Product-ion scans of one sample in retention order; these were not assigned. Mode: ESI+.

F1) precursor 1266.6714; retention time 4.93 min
strong (>30%): 438.2358 535.2889 632.3431 729.3926 730.3928
medium (5-30%): 430.2371 439.2353 458.2423 536.2936 614.3212 615.3331 633.3409 876.4474 890.9844

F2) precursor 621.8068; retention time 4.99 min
strong (>30%): 120.0783 136.0734 207.1105 235.1059 393.9704 477.9902 540.0043
medium (5-30%): 110.0677 266.1260 290.9304 394.1846 446.2589 455.9865 475.9965

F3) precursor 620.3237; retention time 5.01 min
strong (>30%): 120.0763 136.0709 207.1116 477.9917 540.0093
medium (5-30%): 235.1117 266.1240 333.9492 337.1575 394.1926 413.9916 455.9949 475.9966 558.0172

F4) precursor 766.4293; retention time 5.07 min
strong (>30%): 86.0917 129.0997 145.0960 159.0888 173.0894 186.1232 286.1774 557.3782 741.4938
medium (5-30%): 102.0505 214.1211 310.1937 670.4659 671.4703

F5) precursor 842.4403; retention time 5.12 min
strong (>30%): 120.0779 165.1006 276.1346 389.2196
medium (5-30%): 86.0923 121.0817 129.0990 214.1574 248.1392 259.1064 277.1376 370.1731 390.2236 429.2133

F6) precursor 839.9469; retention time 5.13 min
strong (>30%): 120.0764 276.1342
medium (5-30%): 84.0763 86.0927 165.0989 233.1646 259.1093 279.1698 370.1758 387.1959 389.2206 390.2221 498.2714 613.3009

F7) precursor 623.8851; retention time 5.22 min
strong (>30%): 622.0307
medium (5-30%): 187.1433 331.9517 393.9711 415.9680 455.9889 477.9873 540.0026 558.0221
weak (<5%): 86.0922 110.0700 120.0809 129.0948 475.9949

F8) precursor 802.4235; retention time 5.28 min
strong (>30%): 136.0723 217.0809 245.0757
medium (5-30%): 181.0618 199.0712 246.0797 344.1429 417.7202 418.2204 499.2490 551.2892 655.3581 687.3437 737.3694

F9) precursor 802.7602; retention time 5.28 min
strong (>30%): 136.0724 217.0810 245.0757
medium (5-30%): 70.0593 72.0758 125.0651 181.0587 199.0701 201.1246 284.1402 417.7181 428.2125 551.2952 737.3729

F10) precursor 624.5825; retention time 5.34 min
strong (>30%): 622.0282
medium (5-30%): 477.9930 540.0072 558.0191 623.0276
weak (<5%): 86.0913 110.0613 121.0558 132.1006 289.9415 393.9682 413.9765 455.9883 475.9901

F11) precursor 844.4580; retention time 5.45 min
strong (>30%): 86.0917 136.0723 145.0949 159.0899 173.0900 186.1222 286.1768 737.3759 834.4236 835.4211
medium (5-30%): 70.0592 129.1006 417.7122 551.2927

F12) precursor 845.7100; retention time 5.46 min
strong (>30%): 86.0919 129.1003 136.0728 145.0952 159.0906 173.0900 186.1216 286.1790 417.7154 551.2975 834.4271 835.4354
medium (5-30%): 214.1178 737.3793

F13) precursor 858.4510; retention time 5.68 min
strong (>30%): 136.0735
medium (5-30%): 70.0602 120.0767 137.0774 166.0849 244.0926 253.1176 256.1424 284.1431 315.1333 434.2604 483.7881 641.3450 754.4243

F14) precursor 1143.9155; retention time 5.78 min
strong (>30%): 213.0866 401.2048
medium (5-30%): 189.1205 284.1241 383.1990 402.2062 502.2512 1065.6283
weak (<5%): 86.0904 136.0771 185.0912 268.1302 304.1545 966.5787

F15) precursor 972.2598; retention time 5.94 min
strong (>30%): 72.0752 129.0992 136.0731 145.0938 159.0898 173.0902 237.1322 286.1751 302.1359
medium (5-30%): 86.0906 120.0781 166.0834 186.1217 253.1177

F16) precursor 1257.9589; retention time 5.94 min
strong (>30%): 401.2033
medium (5-30%): 213.0854 284.1250 302.1365 383.1906 402.2068 403.2114 502.2513 503.2509 589.2887 655.3560 655.8641 704.8953
weak (<5%): 344.1461

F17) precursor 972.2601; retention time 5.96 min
strong (>30%): 86.0924 120.0774 129.0988 136.0735 145.0952 159.0895 166.0854 173.0901 253.1181 286.1770 672.8242
medium (5-30%): 186.1211 284.1374 472.2561

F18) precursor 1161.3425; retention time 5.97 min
strong (>30%): 302.1353
medium (5-30%): 86.0928 110.0694 159.0881 173.0891 186.1192 213.0858 214.0865 237.1320 303.1366 304.1399 403.1827 454.1902 490.2165

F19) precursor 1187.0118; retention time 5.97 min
strong (>30%): 401.2030
medium (5-30%): 86.0922 209.1391 213.0853 220.1076 237.1347 284.1230 314.1375 350.2251 383.1922 402.2060 451.2655 502.2498 503.2572

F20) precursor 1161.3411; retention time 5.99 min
strong (>30%): 302.1357
medium (5-30%): 70.0597 86.0923 159.0909 213.0873 286.1768 303.1356 403.1801 490.2133
weak (<5%): 136.0716 253.1179 405.1817 454.1964 455.1907

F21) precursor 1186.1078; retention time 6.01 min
strong (>30%): 213.0863 401.2044
medium (5-30%): 86.0922 159.0891 173.0910 237.1353 284.1243 286.1776 383.1925 385.1705 402.2080 451.2679 502.2509 589.2829

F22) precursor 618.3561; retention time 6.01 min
strong (>30%): 86.0912 120.0772 258.1041 519.2211 540.0044 558.0192
medium (5-30%): 231.1685 234.1239 309.1361 351.9625 387.1633 391.1779 477.9872

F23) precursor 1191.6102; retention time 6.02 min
strong (>30%): 237.1334 401.2050
medium (5-30%): 86.0916 166.0595 213.0870 284.1252 286.1803 314.1337 350.2194 351.2164 402.2092 451.2680 502.2490 503.2535

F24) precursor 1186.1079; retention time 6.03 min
strong (>30%): 213.0855 401.2049
medium (5-30%): 86.0919 159.0881 173.0903 237.1321 284.1252 286.1771 314.1330 383.1933 402.2076 472.2582 502.2510 589.2878

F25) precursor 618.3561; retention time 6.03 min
strong (>30%): 86.0924 132.0980 477.9890 540.0087 558.0108
medium (5-30%): 72.0745 110.0664 120.0781 234.1191 390.1800 455.9937 476.0074

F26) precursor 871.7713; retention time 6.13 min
strong (>30%): 86.0919 127.0841 175.0884 203.0843 260.1074
medium (5-30%): 104.0485 120.0774 143.1144 246.0924 345.1947 373.1894 716.9016 717.4069 831.9376

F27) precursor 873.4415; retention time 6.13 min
strong (>30%): 127.0836 143.1154 175.0890 203.0839 260.1064 345.1952 716.9006
medium (5-30%): 86.0918 104.0485 302.1549 373.1909 517.3116 717.4028 774.4036

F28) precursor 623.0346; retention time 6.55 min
strong (>30%): 455.9853 477.9829 540.0061 623.0337
medium (5-30%): 121.0585 393.9651 413.9839 415.9682 475.9891 558.0153

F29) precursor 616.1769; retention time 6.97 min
strong (>30%): 557.1656 616.1775
medium (5-30%): 555.1661 558.1631
weak (<5%): 123.0392 179.0690 197.0729 237.1044 265.1015 295.1117 498.1629 499.1574 559.1717 614.1815

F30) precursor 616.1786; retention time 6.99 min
strong (>30%): 557.1656 616.1771
medium (5-30%): 558.1664 559.1716
weak (<5%): 123.0385 498.1412 555.1643 556.1625 556.1878 614.1818

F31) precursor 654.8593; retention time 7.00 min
strong (>30%): 616.1783 617.1821
medium (5-30%): 557.1650 558.1661 614.1889 618.1838
weak (<5%): 123.0380 155.0830 259.0730 295.1198 309.1344 311.1498 615.1748 616.2886

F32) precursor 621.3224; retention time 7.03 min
strong (>30%): 559.1691 618.1824
medium (5-30%): 137.0553 331.9515 393.9780 475.9976 477.9885 540.0040 558.0214 558.1672 560.1821 617.1711 619.1857
weak (<5%): 415.9911

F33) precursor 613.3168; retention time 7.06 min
strong (>30%): 557.1647
medium (5-30%): 555.1684 558.1656
weak (<5%): 498.1505 556.1689 559.1747

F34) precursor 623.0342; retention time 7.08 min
strong (>30%): 211.0932 475.9936 477.9821 540.0087 558.0162 623.0320
medium (5-30%): 136.0715 209.0783 279.1204 351.9581 393.9677 413.9842 415.9815 455.9942

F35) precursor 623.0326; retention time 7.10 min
strong (>30%): 455.9899 540.0064 558.0292 623.0308
medium (5-30%): 237.1106 307.1599 331.9542 351.9625 475.9916 477.9909

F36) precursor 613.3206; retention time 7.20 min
strong (>30%): 557.1646
medium (5-30%): 123.0387 137.0573 177.0872 181.0803 193.0816 195.0986 239.0940 251.0911 267.1193 323.1541 385.1789 498.1556 558.1647

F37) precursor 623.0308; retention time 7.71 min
strong (>30%): 97.0614 237.1075 393.9699 413.9742 455.9936 475.9944 477.9881 540.0088 558.0203 623.0360
medium (5-30%): 121.0988 279.1217 295.1099 307.1669

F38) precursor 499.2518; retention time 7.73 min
strong (>30%): 184.0718
medium (5-30%): 86.0925 104.1030 124.9969 185.0773 313.2740 496.3426
weak (<5%): 105.1070 166.0610 258.1075 314.2800 478.3270 497.3403

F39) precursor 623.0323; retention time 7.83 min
strong (>30%): 123.0385 323.1480 455.9877 477.9956 540.0037 558.0177 623.0289
medium (5-30%): 123.0816 136.0449 137.0553 293.1393 353.1845 415.9803 475.9938

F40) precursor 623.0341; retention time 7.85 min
strong (>30%): 455.9841 477.9901 540.0012 558.0135 623.0297
medium (5-30%): 123.0396 163.0717 181.0735 193.0856 209.0758 323.1374 393.9736 413.9784 478.9977

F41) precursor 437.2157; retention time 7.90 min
strong (>30%): 266.2845
medium (5-30%): 155.0050 267.2874 284.2904 285.3010
weak (<5%): 95.0800 98.9795 237.1078 268.2925 364.2623

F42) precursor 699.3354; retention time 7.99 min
strong (>30%): 184.0726
medium (5-30%): 123.0393 124.9973 137.0546 179.0673 195.0994 209.0744 237.1087 267.1270
weak (<5%): 281.1369

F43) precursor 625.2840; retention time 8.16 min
strong (>30%): 622.0289
medium (5-30%): 121.0601 123.0389 137.0532 193.0807 255.1218 283.0199 295.1248 325.1711 331.9511 477.9879 540.0077 558.0170 623.0332

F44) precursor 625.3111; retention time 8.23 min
strong (>30%): 622.0283
medium (5-30%): 123.0396 137.0532 181.0849 193.0857 237.1030 255.1188 413.9815 455.9878 457.9803 540.0120 541.0116 558.0167 623.0328

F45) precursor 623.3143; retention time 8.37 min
strong (>30%): 123.0378 265.0078 283.0172 341.3066 443.2592 477.9869 540.0078 623.3130
medium (5-30%): 153.0878 176.9908 181.0826 195.0980 342.3128 558.0163

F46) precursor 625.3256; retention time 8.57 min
strong (>30%): 622.0300 623.0272
medium (5-30%): 123.0406 123.0750 193.0835 207.0963 235.1333 237.1092 351.1849 413.9786 475.9927 477.9845 540.0074 558.0096

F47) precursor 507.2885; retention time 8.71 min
strong (>30%): 104.1033 184.0726
medium (5-30%): 86.0916 109.0962 124.9965 166.0591 181.0243 240.0995 279.1164
weak (<5%): 105.1064 123.0368 293.1694 505.3800

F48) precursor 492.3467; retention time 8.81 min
strong (>30%): 320.3334
medium (5-30%): 83.0811 123.0389 123.0778 155.0102 321.3358 338.3418 339.3503 418.3073 492.3411
weak (<5%): 98.9810 99.0405 139.0732 193.0800

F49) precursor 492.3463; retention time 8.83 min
strong (>30%): 320.3307 321.3346
medium (5-30%): 101.0552 115.0719 123.0347 123.0803 155.0111 193.0796 209.0786 322.3350 338.3419 339.3460 418.3111
weak (<5%): 97.0979

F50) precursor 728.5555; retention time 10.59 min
strong (>30%): 184.0721
medium (5-30%): 123.0385 137.0564 146.9793 237.1074 337.2741 338.2754 339.2894
weak (<5%): 197.0767 253.1403 255.1149 293.1319 363.2904 365.1589

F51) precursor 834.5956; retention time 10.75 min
strong (>30%): 184.0725 236.2370 264.2690 492.4783
medium (5-30%): 123.0370 181.0850 237.2408 252.2692 254.2477 255.1202 265.2668 282.2798 474.4684 493.4802

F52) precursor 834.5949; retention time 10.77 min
strong (>30%): 184.0721 236.2373 264.2686 492.4789
medium (5-30%): 137.0533 224.2373 237.2416 254.2504 265.2749 282.2831 283.2868 474.4701 475.4715 493.4843

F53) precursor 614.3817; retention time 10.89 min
strong (>30%): 138.0523 264.2688
medium (5-30%): 123.0376 137.0554 144.0651 168.0620 181.0798 186.0751 204.0868 252.2695 265.2696 279.1229 282.2805 313.1619

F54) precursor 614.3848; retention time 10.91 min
strong (>30%): 138.0526 264.2688
medium (5-30%): 123.0393 126.0502 144.0637 168.0633 181.0800 186.0745 204.0853 252.2685 265.2722 282.2799 520.5112
weak (<5%): 137.0553

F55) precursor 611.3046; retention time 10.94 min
strong (>30%): 138.0528 264.2694
medium (5-30%): 123.0372 144.0650 168.0637 181.0815 186.0767 193.0826 204.0872 252.2676 265.2695 282.2779 313.1625 520.5107

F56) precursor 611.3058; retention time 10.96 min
strong (>30%): 138.0525 264.2705
medium (5-30%): 123.0389 126.0509 144.0597 168.0639 179.1041 195.0953 252.2651 265.2699 282.2831 295.1186 295.1517 325.1612

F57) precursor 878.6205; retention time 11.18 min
strong (>30%): 184.0727 264.2677
medium (5-30%): 123.0382 137.0556 185.0729 237.1086 252.2708 282.2808 305.9777 407.1937 506.4944 518.4944 519.4943 536.5051

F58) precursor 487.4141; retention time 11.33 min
strong (>30%): 487.4128
medium (5-30%): 97.0600 181.0836 209.0800 485.4017
weak (<5%): 95.0823 115.0709 123.0431 123.1126 139.0717 183.0612 193.0818 195.0951 281.1386

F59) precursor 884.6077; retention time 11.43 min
strong (>30%): 884.6072
medium (5-30%): 123.0386 184.0720
weak (<5%): 181.0838 193.0795 195.0965 197.0794 209.0809 211.0926 235.1312 283.0146 341.3072 627.5450 722.5582

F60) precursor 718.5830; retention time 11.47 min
strong (>30%): 184.0728 538.5212
medium (5-30%): 123.0384 185.0724 256.2637 264.2690 282.2771 283.2810 300.2898 318.3039 361.2741 520.5107 539.5236 556.5312

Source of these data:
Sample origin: Homo sapiens
MS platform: maXis
Material: sputum
Clinical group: cystic fibrosis
Method: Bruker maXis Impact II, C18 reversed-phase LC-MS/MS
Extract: ethyl acetate and methanol
Title: Longitudinal CF Sputum Samples
Keywords: Cystic Fibrosis
